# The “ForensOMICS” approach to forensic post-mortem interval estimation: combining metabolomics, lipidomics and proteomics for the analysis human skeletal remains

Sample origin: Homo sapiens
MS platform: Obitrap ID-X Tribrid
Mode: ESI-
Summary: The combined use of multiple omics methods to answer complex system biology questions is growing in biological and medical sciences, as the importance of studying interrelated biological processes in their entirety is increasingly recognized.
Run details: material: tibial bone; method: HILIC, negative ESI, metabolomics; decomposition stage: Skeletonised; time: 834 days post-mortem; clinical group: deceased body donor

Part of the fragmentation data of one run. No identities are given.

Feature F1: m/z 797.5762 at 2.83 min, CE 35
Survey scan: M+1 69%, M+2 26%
strong (>30%): 465.302
medium (5-30%): 609.384 96.959 751.557
weak (<5%): 593.390

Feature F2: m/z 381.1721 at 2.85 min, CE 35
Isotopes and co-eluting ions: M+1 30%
strong (>30%): 381.172 116.928
medium (5-30%): 99.926 100.933 269.169 251.917 350.719 330.981 282.898 109.892
weak (<5%): 366.382

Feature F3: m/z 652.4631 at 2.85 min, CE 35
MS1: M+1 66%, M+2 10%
strong (>30%): 607.460
medium (5-30%): 369.233 368.229 125.097 255.232 367.166 171.102 277.222 489.429 257.315 351.227 98.939 131.879 187.097

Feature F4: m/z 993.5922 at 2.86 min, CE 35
strong (>30%): 947.558 318.738 838.067 368.776 250.816 294.760 411.327 178.924

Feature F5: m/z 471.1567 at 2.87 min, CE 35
strong (>30%): 471.157 425.356 139.006 407.346
medium (5-30%): 116.050 354.239 293.792 147.872 425.121 328.941 218.216 96.960 168.114 369.432 91.975 103.870

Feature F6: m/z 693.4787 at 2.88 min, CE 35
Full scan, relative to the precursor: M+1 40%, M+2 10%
strong (>30%): 648.476
medium (5-30%): 405.329 423.340 422.336 453.349 404.326 648.339
weak (<5%): 648.529 630.523 452.347

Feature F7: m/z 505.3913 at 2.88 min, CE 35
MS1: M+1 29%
strong (>30%): 505.391
medium (5-30%): 469.284 96.960 352.227
weak (<5%): 135.945 398.095 88.040 164.927 494.873 83.031 102.861

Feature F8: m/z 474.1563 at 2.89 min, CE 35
strong (>30%): 474.157
medium (5-30%): 203.844 86.942 322.883 311.089 74.929 129.870 225.961

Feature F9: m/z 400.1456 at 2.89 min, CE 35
strong (>30%): 400.147 118.900
medium (5-30%): 218.230 295.313 214.796 168.103 167.961

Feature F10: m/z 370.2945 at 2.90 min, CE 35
strong (>30%): 158.060 226.073
medium (5-30%): 326.093 350.709 222.101 82.014 112.985 145.142 263.797 83.020 130.132 108.897 89.923

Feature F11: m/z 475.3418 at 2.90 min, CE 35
strong (>30%): 475.340 186.929 221.867 407.389 174.958 86.942 144.998 226.142 175.011 148.129

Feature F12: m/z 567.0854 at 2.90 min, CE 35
strong (>30%): 521.405 283.176
medium (5-30%): 265.166 299.025 240.182 311.219 463.132 136.048

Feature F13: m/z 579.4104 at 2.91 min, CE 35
strong (>30%): 533.405 295.176
medium (5-30%): 269.160 125.837 181.018

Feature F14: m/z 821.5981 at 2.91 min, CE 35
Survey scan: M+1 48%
strong (>30%): 775.592
medium (5-30%): 532.446 550.456 580.467
weak (<5%): 411.260 168.113

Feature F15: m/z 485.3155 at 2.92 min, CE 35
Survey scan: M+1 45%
strong (>30%): 177.055 149.060 443.352 415.356 121.065 199.985 468.378 120.106
medium (5-30%): 117.951

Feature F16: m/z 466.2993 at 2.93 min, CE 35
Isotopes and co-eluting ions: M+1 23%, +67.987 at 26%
strong (>30%): 281.247 282.250 93.947 166.124 81.931 94.993

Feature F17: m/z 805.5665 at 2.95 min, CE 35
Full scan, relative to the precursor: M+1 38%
strong (>30%): 759.561 627.519
medium (5-30%): 520.412 759.616 151.087 550.420 548.441 168.113 570.217 186.124 458.383 425.271 321.833 563.626 314.800 263.108
weak (<5%): 176.899 138.965 177.860

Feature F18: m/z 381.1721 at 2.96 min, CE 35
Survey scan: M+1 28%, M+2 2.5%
strong (>30%): 381.172 116.928
medium (5-30%): 99.925 100.933
weak (<5%): 115.920 84.938 176.900 95.916 337.182 369.170 260.873

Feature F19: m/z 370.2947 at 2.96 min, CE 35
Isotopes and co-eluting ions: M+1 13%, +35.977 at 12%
strong (>30%): 249.162 209.910 178.890 181.204

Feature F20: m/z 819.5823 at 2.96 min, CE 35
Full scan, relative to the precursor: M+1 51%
strong (>30%): 773.577 548.441
medium (5-30%): 151.087 530.431 578.451 378.336 411.258
weak (<5%): 806.672 629.149

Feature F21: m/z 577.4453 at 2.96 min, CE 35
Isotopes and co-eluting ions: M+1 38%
strong (>30%): 577.444 183.138
medium (5-30%): 559.471 515.481 393.300 533.491 263.164 219.174 238.790 75.933 96.108 206.095 162.104 189.801 177.893
weak (<5%): 275.726 332.053 307.738

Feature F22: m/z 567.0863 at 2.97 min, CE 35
strong (>30%): 521.407 283.177 299.027 441.938 311.860 194.187 104.022 396.152 115.048 115.925 193.108 95.022 272.734

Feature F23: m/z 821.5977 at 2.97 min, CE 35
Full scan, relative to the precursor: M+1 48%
strong (>30%): 775.592
medium (5-30%): 550.457 532.446 580.466 168.113
weak (<5%): 411.261

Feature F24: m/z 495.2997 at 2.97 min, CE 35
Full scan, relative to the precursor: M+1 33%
strong (>30%): 495.300 116.050
medium (5-30%): 378.243 338.950 444.821 71.102 330.689 157.140

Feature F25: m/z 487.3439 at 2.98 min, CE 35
strong (>30%): 149.060 487.343 327.191 447.692 177.054 181.079 323.222 243.020 161.055 95.981

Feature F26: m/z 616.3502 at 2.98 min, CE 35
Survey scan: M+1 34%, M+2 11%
strong (>30%): 482.297 572.347
medium (5-30%): 85.061 210.974 481.300 147.994 193.818 343.426 338.080

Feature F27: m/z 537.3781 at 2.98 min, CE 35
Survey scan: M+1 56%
strong (>30%): 72.993 537.376 491.195 359.096
medium (5-30%): 391.444 324.154 230.207 77.047 209.828 146.080

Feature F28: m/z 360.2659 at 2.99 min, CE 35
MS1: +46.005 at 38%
strong (>30%): 324.749 209.163 221.907 204.919

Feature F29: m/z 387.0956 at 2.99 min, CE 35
strong (>30%): 341.196 320.247 145.146 173.164 62.056 257.104 102.015

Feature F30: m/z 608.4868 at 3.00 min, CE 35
strong (>30%): 562.439 527.510 562.236 410.705 148.084 171.102 75.004 238.033 111.903

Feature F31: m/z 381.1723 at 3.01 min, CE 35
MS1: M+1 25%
strong (>30%): 381.172 116.928
medium (5-30%): 100.933 99.925 244.886 115.920 176.899 84.938 146.983
weak (<5%): 83.946 98.949 64.022

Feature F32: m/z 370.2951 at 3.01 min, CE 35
strong (>30%): 112.985 326.093 102.909 296.353 107.870 77.912

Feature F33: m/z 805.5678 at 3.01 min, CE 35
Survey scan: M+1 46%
strong (>30%): 759.561 627.519
medium (5-30%): 165.040 520.408 625.453 759.629 725.281 745.211 205.033 638.730 130.137 109.973 130.086 100.933

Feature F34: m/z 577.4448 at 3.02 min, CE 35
strong (>30%): 577.443 559.472 515.481 183.138
medium (5-30%): 533.492 263.164 311.139 308.096 227.129 464.124 294.322 367.980

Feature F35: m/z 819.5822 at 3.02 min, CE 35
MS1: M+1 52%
strong (>30%): 773.576
medium (5-30%): 548.441 151.087 578.451 378.335 530.431
weak (<5%): 411.259

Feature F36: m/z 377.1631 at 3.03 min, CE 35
strong (>30%): 313.219
medium (5-30%): 279.231 309.188 331.267 343.175
weak (<5%): 211.855

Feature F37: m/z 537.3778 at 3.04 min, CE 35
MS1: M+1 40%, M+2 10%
strong (>30%): 72.993 537.378
medium (5-30%): 491.191 129.055 112.985 308.110 134.986 301.143 90.933

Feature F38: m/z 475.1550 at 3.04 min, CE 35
strong (>30%): 475.156 73.998 99.075 83.014 353.304 255.741 363.258 221.867 358.105

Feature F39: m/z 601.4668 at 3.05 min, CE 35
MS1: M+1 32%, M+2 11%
strong (>30%): 601.467
medium (5-30%): 269.247 425.400
weak (<5%): 214.870 212.969 126.872 108.055 317.831

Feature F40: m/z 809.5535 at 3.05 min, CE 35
strong (>30%): 773.578 809.554
medium (5-30%): 548.440 151.087 751.660 335.105 332.693 537.353 763.602 191.927 106.859
